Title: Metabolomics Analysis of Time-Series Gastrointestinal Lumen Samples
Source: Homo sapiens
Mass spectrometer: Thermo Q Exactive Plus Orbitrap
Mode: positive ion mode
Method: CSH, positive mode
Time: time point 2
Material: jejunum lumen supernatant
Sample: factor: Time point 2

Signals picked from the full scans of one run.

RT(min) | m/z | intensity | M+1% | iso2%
10.39 | 200.9528 | 9.8e4 | - | -
10.39 | 805.5526 | 9.6e4 | - | -
10.39 | 196.1807 | 1.6e5 | - | -
10.39 | 626.3506 | 1.4e5 | - | -
10.39 | 214.9530 | 1.3e5 | - | -
10.39 | 285.2910 | 9.3e4 | - | -
10.40 | 158.0352 | 1.4e5 | - | -
10.40 | 456.8578 | 8.9e4 | - | -
10.41 | 337.2557 | 9.0e4 | - | -
10.42 | 284.9113 | 1.3e5 | - | -
10.42 | 624.8508 | 1.0e5 | - | -
10.42 | 558.8595 | 9.4e4 | - | -
10.42 | 410.8577 | 1.8e5 | - | -
10.42 | 130.1534 | 7.6e4 | - | -
10.43 | 214.0678 | 2.0e5 | - | -
10.43 | 214.1166 | 1.7e5 | - | -
10.43 | 197.1681 | 9.7e4 | - | -
10.45 | 196.1809 | 1.8e5 | - | -
10.45 | 332.2210 | 9.4e4 | - | -
10.45 | 524.8454 | 9.3e4 | - | -
10.45 | 214.9574 | 1.9e5 | - | -
10.46 | 142.0043 | 4.0e5 | - | -
10.46 | 213.2285 | 1.9e5 | - | -
10.46 | 140.9978 | 1.1e5 | - | -
10.46 | 220.1682 | 9.5e4 | - | -
10.47 | 178.1346 | 1.4e5 | - | -
10.47 | 198.1966 | 1.4e5 | - | -
10.48 | 214.0646 | 1.5e5 | - | -
10.48 | 196.1583 | 1.4e5 | - | -
10.48 | 214.1129 | 2.0e5 | - | -
10.48 | 170.1181 | 1.0e5 | - | -
10.48 | 223.2172 | 9.2e4 | - | -
10.48 | 121.0289 | 9.2e4 | - | -
10.49 | 854.8304 | 1.1e5 | - | -
10.50 | 292.2269 | 1.0e5 | - | -
10.51 | 198.1775 | 3.1e5 | - | -
10.51 | 548.8301 | 1.1e5 | - | -
10.51 | 214.1443 | 4.6e5 | - | -
10.51 | 844.8022 | 9.2e4 | - | -
10.51 | 336.2313 | 8.7e4 | - | -
10.52 | 157.9909 | 1.0e5 | - | -
10.53 | 140.9977 | 8.7e4 | - | -
10.53 | 221.0441 | 8.3e4 | - | -
10.54 | 381.2992 | 1.0e5 | - | -
10.54 | 682.8082 | 9.8e4 | - | -
10.54 | 196.2219 | 9.5e4 | - | -
10.55 | 186.0544 | 8.1e4 | - | -
10.56 | 196.1212 | 9.6e4 | - | -
10.58 | 196.1805 | 1.6e5 | - | -
10.58 | 218.1522 | 1.4e5 | - | -
10.58 | 1169.9243 | 9.3e4 | - | -
10.59 | 634.8784 | 1.1e5 | - | -
10.59 | 140.9974 | 1.0e5 | - | -
10.60 | 760.8257 | 1.1e5 | - | -
10.60 | 198.2367 | 1.0e5 | - | -
10.61 | 214.0645 | 1.5e5 | - | -
10.61 | 385.3480 | 4.8e5 | 25 | -
10.61 | 367.3374 | 3.4e5 | 38 | -
10.61 | 619.5080 | 3.1e5 | 43 | -
10.61 | 1168.9212 | 2.9e5 | - | -
10.61 | 1532.2891 | 2.5e5 | 66 | 40
10.61 | 1167.9188 | 2.4e5 | - | -
10.61 | 799.6951 | 2.4e5 | - | -
10.61 | 828.7494 | 1.9e5 | 54 | -
10.61 | 595.5107 | 1.6e5 | - | -
10.61 | 198.1968 | 1.5e5 | - | -
10.61 | 879.7432 | 1.2e5 | - | -
10.61 | 370.3559 | 1.2e5 | - | -
10.61 | 167.0347 | 1.1e5 | - | -
10.61 | 613.5218 | 1.0e5 | - | -
10.61 | 228.1971 | 8.6e4 | - | -
10.62 | 853.7283 | 1.2e5 | - | -
10.62 | 366.3744 | 1.1e5 | - | -
10.62 | 285.2909 | 8.4e4 | - | -
10.63 | 158.0352 | 1.4e5 | - | -
10.63 | 232.1150 | 1.2e5 | - | -
10.63 | 130.1645 | 8.6e4 | - | -
10.64 | 130.1539 | 9.1e4 | - | -
10.66 | 257.1692 | 1.0e5 | - | -
10.66 | 155.1549 | 9.4e4 | - | -
10.67 | 198.1775 | 3.1e5 | - | -
10.67 | 530.8625 | 2.3e5 | - | -
10.67 | 199.1813 | 1.1e5 | - | -
10.67 | 854.8306 | 1.0e5 | - | -
10.68 | 548.4693 | 1.2e5 | - | -
10.68 | 786.8423 | 1.1e5 | - | -
10.68 | 161.0075 | 9.6e4 | - | -
10.68 | 278.2491 | 8.8e4 | - | -
10.69 | 186.0548 | 9.2e4 | - | -
10.71 | 1532.2862 | 1.1e5 | 117 | 83
10.71 | 196.1197 | 1.1e5 | - | -
10.71 | 799.6948 | 2.0e5 | - | -
10.71 | 828.7474 | 1.6e5 | - | -
10.71 | 236.1685 | 1.5e5 | - | -
10.73 | 566.8908 | 1.6e5 | - | -
10.73 | 844.7678 | 1.1e5 | - | -
10.73 | 284.2787 | 8.9e4 | - | -
10.73 | 856.7799 | 4.0e5 | 65 | 23
10.73 | 214.1095 | 3.6e5 | - | -
10.73 | 214.1164 | 1.9e5 | - | -
